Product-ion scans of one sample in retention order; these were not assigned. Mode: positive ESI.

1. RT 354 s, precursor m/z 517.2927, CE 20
244.0405 [100%]  246.0414 [91%]  177.9771 [80%]  175.9689 [41%]  175.9796 [40%]  176.9690 [16%]  510.3898 [15%]  245.0449 [11%]  243.0323 [11%]  152.8945 [10%]  297.0798 [8%]  174.9650 [8%]  106.9078 [7%]  314.0900 [7%]

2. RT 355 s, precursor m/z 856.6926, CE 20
397.3818 [100%]  184.0743 [75%]  398.3874 [36%]  856.6978 [15%]  161.1305 [12%]  407.2802 [10%]  677.6553 [8%]  175.1475 [7%]  135.1187 [6%]  203.1737 [6%]  149.1314 [6%]  107.0905 [6%]  694.6575 [6%]  163.1369 [5%]

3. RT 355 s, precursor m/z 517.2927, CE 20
517.2954 [100%]  246.0363 [44%]  244.0381 [43%]  177.9758 [32%]  175.9772 [27%]  142.9263 [8%]  245.0426 [5%]  177.9630 [5%]  451.2350 [4%]  386.0060 [3%]  245.0296 [3%]  176.9779 [3%]  247.0517 [3%]  243.0340 [2%]

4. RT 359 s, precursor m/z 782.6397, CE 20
151.0775 [100%]  123.1178 [48%]  135.1192 [45%]  121.1026 [38%]  163.1470 [33%]  109.1030 [30%]  747.6199 [29%]  177.1608 [28%]  147.1185 [26%]  229.1210 [26%]  175.1132 [24%]  184.0690 [23%]  107.0874 [21%]  203.1819 [20%]

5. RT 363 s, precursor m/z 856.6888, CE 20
184.0739 [100%]  397.3746 [47%]  856.6826 [28%]  397.3901 [23%]  398.3872 [13%]  407.2861 [6%]  293.2431 [5%]  673.6113 [5%]  216.1936 [4%]  243.2104 [4%]  185.0721 [4%]  389.2776 [4%]  147.1131 [3%]  161.1333 [3%]

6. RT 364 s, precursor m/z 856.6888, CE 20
184.0727 [100%]  856.6818 [39%]  397.3787 [31%]  398.3696 [18%]  149.1362 [7%]  189.1700 [5%]  162.1347 [4%]  398.3986 [4%]  277.2435 [4%]  147.1248 [4%]  262.2623 [3%]  185.0811 [3%]  161.1346 [3%]  185.0721 [3%]

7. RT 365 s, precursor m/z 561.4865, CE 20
561.4869 [100%]  139.0409 [28%]  155.0360 [11%]  165.0526 [8%]  197.0839 [3%]  127.0393 [3%]  123.0436 [3%]  140.0401 [2%]  165.0620 [2%]  165.0344 [1%]  109.1053 [1%]  151.0393 [1%]  543.4841 [1%]  148.0493 [1%]

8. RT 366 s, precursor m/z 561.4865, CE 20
561.4854 [100%]  139.0397 [35%]  155.0343 [20%]  165.0568 [14%]  156.0366 [3%]  127.0410 [2%]  435.4387 [2%]  123.0472 [2%]  151.1188 [1%]  179.0730 [1%]  135.1240 [1%]  140.0392 [1%]  123.0549 [1%]  140.0482 [1%]

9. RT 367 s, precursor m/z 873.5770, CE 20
593.2726 [100%]  594.2774 [85%]  873.5764 [79%]  871.5687 [64%]  533.2532 [53%]  534.2571 [49%]  592.2665 [31%]  595.2800 [18%]  535.2579 [8%]  459.2093 [4%]  460.2276 [3%]  536.2593 [2%]

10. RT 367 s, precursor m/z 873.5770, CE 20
593.2726 [100%]  594.2772 [85%]  873.5755 [78%]  871.5699 [74%]  533.2534 [55%]  534.2571 [47%]  592.2652 [29%]  595.2820 [22%]  535.2595 [9%]  460.2203 [4%]  596.2805 [3%]  459.2180 [2%]  563.2249 [2%]

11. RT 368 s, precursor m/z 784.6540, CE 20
151.0766 [100%]  203.1098 [59%]  189.1586 [52%]  191.1075 [46%]  184.0672 [46%]  121.1024 [40%]  666.4931 [40%]  184.0800 [36%]  161.1399 [36%]  109.0980 [33%]  477.4425 [31%]  135.1197 [31%]  517.3965 [25%]  189.0964 [24%]

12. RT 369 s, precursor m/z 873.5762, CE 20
593.2718 [100%]  594.2766 [80%]  873.5745 [75%]  871.5661 [70%]  533.2504 [53%]  534.2560 [43%]  592.2646 [30%]  595.2802 [20%]  535.2496 [7%]  535.2758 [3%]  596.2897 [2%]  536.2683 [2%]  596.3186 [2%]  460.2267 [2%]

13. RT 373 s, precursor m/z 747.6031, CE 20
747.6094 [100%]  151.0737 [41%]  475.4095 [32%]  203.1095 [29%]  183.1085 [26%]  149.1375 [16%]  163.1432 [15%]  109.0996 [15%]  175.1353 [15%]  203.0959 [14%]  135.1208 [13%]  199.1462 [13%]  570.4270 [12%]  203.1365 [12%]

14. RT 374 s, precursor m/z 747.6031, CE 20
747.6091 [100%]  151.0740 [87%]  123.1138 [56%]  161.1278 [45%]  271.1686 [42%]  135.1179 [35%]  397.3810 [33%]  149.1369 [31%]  433.3816 [28%]  203.1037 [28%]  203.1765 [28%]  231.1344 [26%]  214.1614 [25%]  229.1185 [22%]

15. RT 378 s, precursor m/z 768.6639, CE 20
151.0718 [100%]  109.1007 [64%]  184.0733 [34%]  149.1344 [30%]  230.1273 [27%]  187.1139 [22%]  191.1042 [19%]  152.0741 [16%]  137.1405 [14%]  121.0360 [12%]  152.0850 [12%]  699.5443 [11%]  264.1876 [11%]  273.2621 [10%]

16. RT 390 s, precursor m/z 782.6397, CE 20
151.0815 [100%]  184.0715 [68%]  149.1314 [42%]  135.1152 [40%]  109.1007 [32%]  151.0719 [30%]  137.1390 [26%]  107.0872 [25%]  163.1506 [22%]  121.0987 [21%]  380.3060 [19%]  245.2236 [19%]  247.2487 [19%]  203.1058 [19%]

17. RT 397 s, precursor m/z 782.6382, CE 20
151.0773 [100%]  184.0691 [57%]  231.2136 [46%]  189.0927 [38%]  162.1311 [35%]  163.0791 [35%]  109.1002 [34%]  149.1201 [30%]  203.1148 [28%]  135.1134 [28%]  145.0956 [28%]  245.1033 [28%]  123.1138 [25%]  163.1089 [24%]

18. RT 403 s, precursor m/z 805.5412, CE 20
805.5377 [100%]  244.0427 [11%]  788.5368 [3%]  312.0998 [3%]  789.5203 [3%]  314.1180 [3%]  246.0374 [3%]  787.5436 [2%]  787.5095 [2%]  803.5723 [1%]  262.0290 [1%]  790.5017 [1%]  311.0844 [1%]  314.0928 [1%]

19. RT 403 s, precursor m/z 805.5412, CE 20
805.5419 [100%]  244.0350 [9%]  312.1040 [7%]  246.0398 [7%]  260.0391 [4%]  789.5222 [4%]  787.5266 [3%]  245.0387 [3%]  314.0995 [2%]  515.2653 [1%]  788.5665 [1%]  327.1002 [1%]  787.5696 [1%]  448.2223 [1%]

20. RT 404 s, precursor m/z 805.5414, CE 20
805.5441 [100%]  246.0392 [6%]  789.5223 [5%]  310.0841 [5%]  244.0417 [5%]  787.5460 [5%]  246.0283 [5%]  262.1033 [4%]  788.5419 [4%]  312.0970 [3%]  312.1100 [3%]  789.5511 [3%]  260.0399 [3%]  260.0287 [2%]

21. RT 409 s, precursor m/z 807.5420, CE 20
807.5387 [100%]  314.0948 [15%]  246.0443 [8%]  315.0992 [6%]  805.5360 [5%]  805.5709 [4%]  789.5109 [2%]  382.1541 [2%]  450.2499 [2%]  246.0298 [2%]  244.0302 [2%]  314.1158 [1%]  244.9317 [1%]  614.3595 [1%]

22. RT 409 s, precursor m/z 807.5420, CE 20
807.5402 [100%]  805.5355 [10%]  246.0368 [7%]  244.0362 [3%]  790.5327 [2%]  789.4810 [1%]  261.0234 [1%]  792.5402 [1%]  312.0923 [1%]  260.0290 [1%]  379.1310 [1%]  314.0842 [1%]  193.9706 [1%]  330.0782 [1%]

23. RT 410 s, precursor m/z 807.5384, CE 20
807.5409 [100%]  246.0307 [11%]  805.5251 [9%]  191.9583 [4%]  790.5674 [4%]  244.0358 [4%]  259.9922 [3%]  313.1073 [3%]  788.5335 [3%]  314.0961 [3%]  262.0340 [3%]  789.5506 [2%]  805.5697 [2%]  171.1141 [2%]

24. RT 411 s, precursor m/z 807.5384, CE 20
807.5421 [100%]  805.5444 [13%]  561.8867 [9%]  788.5193 [3%]  787.5390 [3%]  246.0255 [3%]  244.0264 [2%]  792.6041 [2%]  330.0895 [2%]  805.4813 [2%]  178.1533 [1%]  109.0970 [1%]  246.0388 [1%]  790.5361 [1%]

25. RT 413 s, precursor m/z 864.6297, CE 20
264.0652 [100%]  266.0831 [93%]  864.6330 [52%]  206.0643 [26%]  109.1013 [13%]  456.2624 [9%]  267.0858 [9%]  266.1649 [8%]  163.1403 [8%]  121.1061 [7%]  266.0612 [7%]  123.1195 [7%]  265.0771 [6%]  592.3569 [5%]

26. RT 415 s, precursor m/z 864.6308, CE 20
264.0696 [100%]  266.0859 [99%]  864.6241 [51%]  267.0851 [25%]  182.0633 [16%]  456.2483 [15%]  260.1105 [13%]  320.1221 [13%]  268.0870 [11%]  265.0669 [9%]  109.1026 [9%]  137.1337 [8%]  524.3103 [8%]  232.0793 [7%]

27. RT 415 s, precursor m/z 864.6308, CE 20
266.0864 [100%]  264.0683 [88%]  864.6361 [29%]  267.0925 [23%]  462.2914 [15%]  257.1517 [14%]  206.0610 [13%]  265.0837 [10%]  660.4413 [9%]  387.1904 [9%]  135.1259 [9%]  161.1263 [8%]  203.1765 [8%]  456.2465 [7%]

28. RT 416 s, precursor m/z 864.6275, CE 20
266.0836 [100%]  264.0695 [95%]  833.6691 [62%]  864.6219 [56%]  265.0561 [31%]  109.0973 [25%]  265.0719 [20%]  320.1212 [14%]  123.1188 [11%]  135.1142 [11%]  320.1358 [9%]  592.3851 [8%]  246.0205 [8%]  264.7330 [7%]

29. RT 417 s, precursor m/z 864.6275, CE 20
266.0851 [100%]  264.0678 [67%]  864.6189 [39%]  487.8348 [21%]  553.4211 [11%]  109.0999 [9%]  121.0990 [8%]  206.0610 [8%]  491.3425 [7%]  848.6665 [7%]  232.0446 [7%]  266.0562 [6%]  149.1353 [6%]  594.3570 [6%]

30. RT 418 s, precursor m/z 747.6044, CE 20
747.6086 [100%]  151.0749 [59%]  191.1071 [25%]  109.1095 [20%]  205.1332 [20%]  191.0986 [19%]  165.0883 [12%]  189.1626 [12%]  705.5190 [12%]  149.1349 [12%]  123.1147 [11%]  161.1353 [11%]  219.2085 [11%]  201.1644 [10%]

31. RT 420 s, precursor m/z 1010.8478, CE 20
747.6044 [100%]  151.0756 [95%]  191.1082 [82%]  748.6062 [73%]  299.1927 [53%]  205.1224 [41%]  105.0656 [36%]  189.1578 [27%]  149.1335 [22%]  201.1679 [22%]  147.1184 [21%]  269.2258 [20%]  109.1040 [19%]  175.1487 [18%]

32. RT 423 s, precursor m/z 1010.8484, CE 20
747.5986 [100%]  191.1066 [75%]  203.1793 [26%]  709.5447 [25%]  149.1309 [21%]  151.0733 [20%]  161.1371 [19%]  189.0951 [18%]  748.6229 [17%]  109.1013 [16%]  205.1258 [16%]  748.5869 [14%]  189.0851 [14%]  175.1462 [13%]

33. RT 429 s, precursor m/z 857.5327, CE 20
857.5273 [100%]  708.4491 [4%]  311.0868 [4%]  523.7133 [4%]  709.4709 [3%]  707.4637 [2%]  244.0331 [2%]  133.1022 [2%]  456.9449 [2%]  673.6072 [2%]  273.1827 [2%]  855.7601 [1%]  246.0415 [1%]  790.4789 [1%]

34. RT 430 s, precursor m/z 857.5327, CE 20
857.5276 [100%]  707.4656 [6%]  448.1600 [5%]  583.4367 [4%]  244.0480 [4%]  379.1544 [3%]  449.2314 [3%]  184.0695 [3%]  708.4777 [3%]  709.4745 [2%]  710.4722 [2%]  246.0459 [1%]  652.3344 [1%]  305.0437 [1%]

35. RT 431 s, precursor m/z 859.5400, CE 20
859.5407 [100%]  857.5209 [12%]  708.4832 [3%]  450.1545 [3%]  673.6020 [3%]  710.4730 [2%]  674.5818 [2%]  327.0328 [2%]  184.0696 [2%]  708.4371 [2%]  709.4951 [1%]  857.4600 [1%]  707.4622 [1%]  124.1172 [1%]

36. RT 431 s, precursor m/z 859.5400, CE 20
859.5353 [100%]  857.5402 [6%]  314.0935 [3%]  709.4678 [3%]  710.4806 [2%]  707.4861 [2%]  382.0806 [1%]  708.4495 [1%]  244.0362 [1%]  436.1718 [1%]  244.0255 [1%]  603.2672 [1%]  111.0878 [1%]  177.9865 [1%]

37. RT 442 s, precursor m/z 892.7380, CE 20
892.7291 [100%]  875.7134 [76%]  599.5087 [75%]  595.4637 [73%]  876.7028 [51%]  877.6164 [43%]  600.5009 [41%]  259.2021 [30%]  599.4821 [28%]  596.4720 [23%]  601.5152 [17%]  149.1314 [14%]  231.2084 [12%]  337.2648 [12%]

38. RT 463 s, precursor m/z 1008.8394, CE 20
745.5829 [100%]  151.0737 [90%]  237.1536 [82%]  473.4294 [80%]  191.1112 [73%]  746.5911 [71%]  173.1363 [67%]  151.0820 [62%]  149.1351 [60%]  229.1269 [60%]  135.1153 [58%]  191.0991 [53%]  159.1182 [52%]  203.1781 [49%]

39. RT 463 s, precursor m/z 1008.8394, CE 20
353.3135 [100%]  151.0749 [58%]  554.4067 [49%]  421.3610 [47%]  746.5911 [46%]  745.5967 [41%]  163.1515 [27%]  191.1080 [27%]  189.1641 [24%]  377.2438 [20%]  133.0975 [18%]  203.1728 [17%]  191.0947 [17%]  541.4838 [16%]

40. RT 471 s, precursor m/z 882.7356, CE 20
197.0806 [100%]  198.0840 [24%]  149.1263 [18%]  586.4807 [15%]  587.5047 [15%]  599.4917 [14%]  585.4954 [13%]  109.1017 [12%]  147.1212 [11%]  123.1209 [11%]  167.0703 [10%]  235.1373 [10%]  262.1062 [9%]  865.7283 [9%]

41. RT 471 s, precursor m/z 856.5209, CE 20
856.5182 [100%]  244.0428 [12%]  246.0411 [7%]  378.0764 [6%]  312.0179 [6%]  599.5063 [5%]  559.4630 [5%]  312.1050 [5%]  310.0008 [3%]  310.0158 [3%]  514.1959 [2%]  246.0211 [2%]  314.0574 [2%]  314.0202 [2%]

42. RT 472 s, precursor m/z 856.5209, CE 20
856.5254 [100%]  244.0357 [9%]  313.0903 [6%]  246.0395 [6%]  314.0985 [3%]  312.1017 [3%]  310.0144 [3%]  312.0138 [2%]  175.9713 [2%]  452.6991 [1%]  378.0585 [1%]  105.0755 [1%]  337.2583 [1%]  163.1352 [1%]

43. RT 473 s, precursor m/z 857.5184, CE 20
857.5152 [100%]  855.5165 [13%]  311.0867 [2%]  380.0766 [2%]  246.0316 [2%]  599.5133 [2%]  841.1066 [1%]  314.1081 [1%]  246.0480 [1%]  245.0371 [1%]  564.0037 [1%]  849.1051 [1%]  381.0888 [1%]  713.2888 [1%]

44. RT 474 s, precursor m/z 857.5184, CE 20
857.5149 [100%]  855.5069 [8%]  246.0323 [4%]  855.5399 [4%]  381.1543 [2%]  314.1078 [1%]  312.0966 [1%]  575.5217 [1%]  312.0203 [1%]  150.9467 [1%]  184.0784 [1%]  137.1426 [1%]  311.0113 [1%]  244.0395 [1%]

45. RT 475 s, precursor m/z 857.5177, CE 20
855.5285 [100%]  515.1548 [48%]  639.3474 [33%]  855.5008 [30%]  380.0694 [24%]  381.1595 [12%]  628.6573 [12%]  687.3543 [11%]  381.0637 [11%]  675.6147 [10%]  838.5042 [10%]  379.1432 [8%]  246.0442 [7%]  201.0883 [7%]

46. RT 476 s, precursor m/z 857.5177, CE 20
855.5111 [100%]  411.3728 [41%]  109.0978 [32%]  123.1126 [19%]  373.3072 [19%]  244.0431 [18%]  764.5364 [13%]  215.1789 [13%]  121.1050 [12%]  241.1954 [12%]  600.5203 [12%]  381.1572 [11%]  226.1782 [10%]  313.1031 [10%]

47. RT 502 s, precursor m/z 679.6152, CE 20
679.6064 [100%]  149.1362 [47%]  109.0988 [35%]  107.0832 [31%]  165.1615 [29%]  189.1639 [24%]  123.1160 [24%]  187.1434 [23%]  163.1520 [23%]  161.1309 [19%]  157.1038 [17%]  173.1282 [15%]  229.2025 [15%]  597.5687 [12%]

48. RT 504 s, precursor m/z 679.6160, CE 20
679.6138 [100%]  149.1293 [58%]  297.2480 [30%]  147.1158 [26%]  285.2316 [22%]  161.1345 [20%]  121.1023 [18%]  243.1959 [15%]  157.1043 [15%]  123.1200 [14%]  203.1802 [13%]  123.1144 [13%]  311.2672 [12%]  175.1459 [12%]

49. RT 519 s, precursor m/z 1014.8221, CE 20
151.0753 [100%]  149.1340 [63%]  747.5948 [58%]  748.6048 [44%]  279.1961 [33%]  109.1030 [33%]  203.1801 [32%]  135.1145 [32%]  121.1033 [30%]  161.1340 [28%]  123.1181 [23%]  189.1673 [21%]  173.1345 [19%]  205.1128 [19%]

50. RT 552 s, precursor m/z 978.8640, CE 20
153.0902 [100%]  135.0803 [51%]  209.1877 [32%]  361.2780 [22%]  121.1003 [21%]  191.1792 [19%]  135.1129 [16%]  109.0987 [14%]  217.1944 [14%]  149.1334 [14%]  160.1050 [13%]  192.1832 [13%]  962.8115 [12%]  154.0951 [12%]

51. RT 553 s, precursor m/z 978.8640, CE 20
153.0902 [100%]  978.8678 [46%]  135.0803 [34%]  361.2666 [31%]  209.1978 [30%]  209.1867 [30%]  109.0974 [30%]  121.1002 [29%]  191.1096 [27%]  962.8292 [19%]  327.3061 [17%]  205.1919 [15%]  191.1845 [14%]  123.1185 [13%]

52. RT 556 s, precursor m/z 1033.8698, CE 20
1033.8677 [100%]  271.1749 [36%]  419.2575 [26%]  420.3069 [26%]  567.4683 [22%]  597.5029 [20%]  903.7449 [19%]  137.1288 [18%]  229.1211 [18%]  475.4283 [17%]  231.1365 [15%]  101.0590 [14%]  211.1974 [14%]  747.6036 [13%]

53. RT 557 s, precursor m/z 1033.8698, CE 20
1033.8707 [100%]  235.1422 [7%]  544.5168 [7%]  463.3563 [7%]  283.1659 [6%]  544.4694 [6%]  543.5047 [6%]

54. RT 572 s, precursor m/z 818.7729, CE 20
203.1715 [100%]  135.1147 [81%]  149.1312 [50%]  161.1369 [48%]  163.1512 [30%]  171.1148 [25%]  121.0996 [24%]  123.1192 [21%]  109.1068 [21%]  107.0826 [20%]  626.3798 [20%]  109.0981 [19%]  545.5223 [18%]  231.2129 [15%]

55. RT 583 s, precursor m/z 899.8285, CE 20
579.5421 [100%]  883.7907 [47%]  672.6573 [32%]  161.1256 [31%]  884.0409 [28%]  611.5626 [27%]  202.7768 [25%]  222.2124 [24%]  881.7199 [24%]

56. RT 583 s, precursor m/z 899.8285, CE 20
101.9855 [100%]  601.5211 [38%]  578.6808 [24%]  136.1248 [22%]  165.1515 [22%]  149.1257 [20%]  618.4310 [16%]  784.7208 [16%]

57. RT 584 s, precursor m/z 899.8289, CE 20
830.2824 [100%]  518.2526 [77%]  203.1804 [59%]  659.5782 [54%]  773.4315 [49%]  601.5534 [39%]  739.6304 [36%]  137.1316 [29%]  271.1646 [29%]  600.4384 [29%]  607.3284 [29%]  211.8301 [26%]  670.4709 [26%]

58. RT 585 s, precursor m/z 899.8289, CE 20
109.1045 [100%]  189.1712 [64%]  135.1219 [53%]  121.0996 [49%]  602.4973 [45%]  185.1396 [43%]  217.1984 [41%]  120.0851 [38%]  161.1345 [32%]  201.1592 [32%]  191.1708 [29%]  289.1647 [29%]  634.5450 [28%]  149.1330 [26%]

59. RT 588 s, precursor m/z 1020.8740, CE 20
151.0733 [100%]  747.6024 [70%]  109.1002 [25%]  159.1157 [25%]  203.1845 [22%]  187.1461 [15%]  107.0877 [14%]  123.1195 [14%]  230.1276 [14%]  137.1278 [14%]  597.5219 [13%]  163.1466 [13%]  271.2512 [13%]  177.1676 [11%]

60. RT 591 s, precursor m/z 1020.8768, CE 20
151.0748 [100%]  229.1182 [96%]  145.1065 [77%]  747.6092 [73%]  189.0883 [61%]  203.1737 [59%]  748.6083 [53%]  175.1478 [46%]  219.2104 [44%]  226.1627 [41%]  109.1001 [40%]  163.1452 [36%]  107.0899 [31%]  137.1338 [30%]

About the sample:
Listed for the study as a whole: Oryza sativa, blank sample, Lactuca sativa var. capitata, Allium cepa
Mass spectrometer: Waters Xevo G2 Q-Tof
Sample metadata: organism: Glehnia littoralis; tissue: leaf, stem
Study: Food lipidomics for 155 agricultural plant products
